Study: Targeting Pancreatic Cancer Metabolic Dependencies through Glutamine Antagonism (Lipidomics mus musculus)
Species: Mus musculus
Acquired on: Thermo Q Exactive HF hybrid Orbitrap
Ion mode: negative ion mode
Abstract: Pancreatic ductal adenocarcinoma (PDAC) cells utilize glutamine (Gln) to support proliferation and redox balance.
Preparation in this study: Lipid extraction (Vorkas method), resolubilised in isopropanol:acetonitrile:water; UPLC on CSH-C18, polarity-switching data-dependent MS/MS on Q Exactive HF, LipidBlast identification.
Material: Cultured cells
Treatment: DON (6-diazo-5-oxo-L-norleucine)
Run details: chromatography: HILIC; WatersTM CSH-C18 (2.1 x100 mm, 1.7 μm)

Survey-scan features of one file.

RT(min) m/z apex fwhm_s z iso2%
19.15 407.9305 1.9e4 5 - -
19.15 359.2191 1.9e4 11 - -
19.15 414.9435 1.4e4 4 - -
19.15 380.2573 1.0e4 8 - -
19.15 380.8853 8.7e3 11 - -
19.15 372.9326 7.5e3 21 - -
19.15 378.2415 7.4e3 8 - -
19.15 361.1983 6.8e3 16 - -
19.18 363.2395 8.0e3 9 - -
19.18 377.2188 7.7e3 11 - -
19.18 363.2033 7.7e3 9 - -
19.18 361.1880 7.6e3 8 - -
19.18 375.2036 7.4e3 7 - -
19.18 365.1825 7.4e3 8 - -
19.18 361.2239 7.2e3 12 - -
19.18 395.2298 6.9e3 11 - -
19.18 351.2393 6.5e3 5 - -
19.18 365.2186 6.4e3 8 - -
19.18 379.1988 6.4e3 11 - -
19.18 351.2031 6.4e3 7 - -
19.18 379.2346 6.2e3 8 - -
19.20 365.8844 1.0e4 5 - -
19.20 420.0281 9.3e3 5 - -
19.20 359.9696 8.0e3 15 - -
19.20 434.0435 7.9e3 5 - -
19.20 480.8327 6.9e3 5 - -
19.22 354.0614 1.6e4 12 - -
19.22 466.8168 1.3e4 7 - -
19.22 366.8695 1.2e4 19 - -
19.22 373.9852 9.8e3 15 - -
19.24 425.0813 1.9e4 9 - -
19.24 358.9173 1.3e4 27 - -
19.27 369.0996 9.6e3 15 - -
19.27 470.1727 7.2e3 15 - -
19.27 467.8022 6.8e3 11 - -
19.27 423.1465 6.1e3 13 - -
19.29 453.7865 1.5e4 15 - -
19.29 350.8747 1.2e4 19 - -
19.29 535.8887 1.1e4 12 - -
19.29 381.0996 1.0e4 15 - -
19.29 390.9616 9.8e3 13 - -
19.29 399.1106 8.4e3 12 - -
19.29 388.9622 8.1e3 15 - -
19.29 388.9512 8.0e3 12 - -
19.29 523.8884 8.0e3 12 - -
19.29 390.9788 7.9e3 13 - -
19.29 356.0807 7.1e3 11 - -
19.29 407.9692 7.1e3 13 - -
19.29 380.1043 6.8e3 15 - -
19.29 385.0951 6.7e3 15 - -
19.31 373.9634 1.4e4 12 - -
19.31 401.9585 1.0e4 12 - -
19.31 358.0966 8.6e3 15 - -
19.31 537.9045 7.6e3 12 - -
19.31 385.9637 7.0e3 11 - -
19.31 413.9585 6.9e3 12 - -
19.31 403.9378 6.7e3 12 - -
19.31 369.0886 6.7e3 13 - -
19.31 429.9899 6.7e3 13 - -
19.31 370.0961 6.4e3 13 - -
19.31 370.9639 6.4e3 9 - -
19.31 397.0945 6.4e3 12 - -
19.33 516.9552 3.7e4 9 - -
19.33 1014.9131 3.6e4 11 1 -
19.33 408.7888 3.2e4 12 - -
19.33 378.9424 1.6e4 12 - -
19.33 424.7839 1.2e4 11 - -
19.33 416.9695 1.2e4 13 - -
19.33 376.9270 1.1e4 13 - -
19.33 387.9431 1.0e4 12 - -
19.33 478.8669 9.6e3 9 - -
19.33 1180.8987 9.3e3 12 - -
19.33 410.7892 9.2e3 12 - -
19.33 433.9847 9.1e3 13 - -
19.33 358.9273 8.5e3 12 - -
19.33 849.9309 8.3e3 13 - -
19.33 362.0915 7.6e3 12 - -
19.33 357.9322 7.4e3 12 - -
19.33 498.7843 7.4e3 13 - -
19.33 359.9115 7.2e3 11 - -
19.33 386.9593 7.0e3 9 - -
19.33 507.8934 6.8e3 9 - -
19.33 364.9265 6.6e3 12 - -
19.33 404.9818 6.2e3 11 - -
19.33 380.7941 6.0e3 7 - -
19.33 374.9836 6.0e3 12 - -
19.33 404.9330 6.0e3 9 - -
19.35 359.9479 3.3e4 12 - -
19.35 378.1226 1.3e4 15 - -
19.35 417.9900 1.3e4 13 - -
19.35 391.9379 1.2e4 13 - -
19.35 374.9469 1.1e4 13 - -
19.35 360.9323 9.3e3 15 - -
19.35 521.8728 9.0e3 9 - -
19.35 406.7935 7.7e3 11 - -
19.35 373.9273 7.6e3 13 - -
19.35 400.9747 7.6e3 8 - -
19.35 683.9447 6.9e3 7 - -
19.35 505.8777 6.7e3 8 - -
19.35 364.7989 6.3e3 8 - -
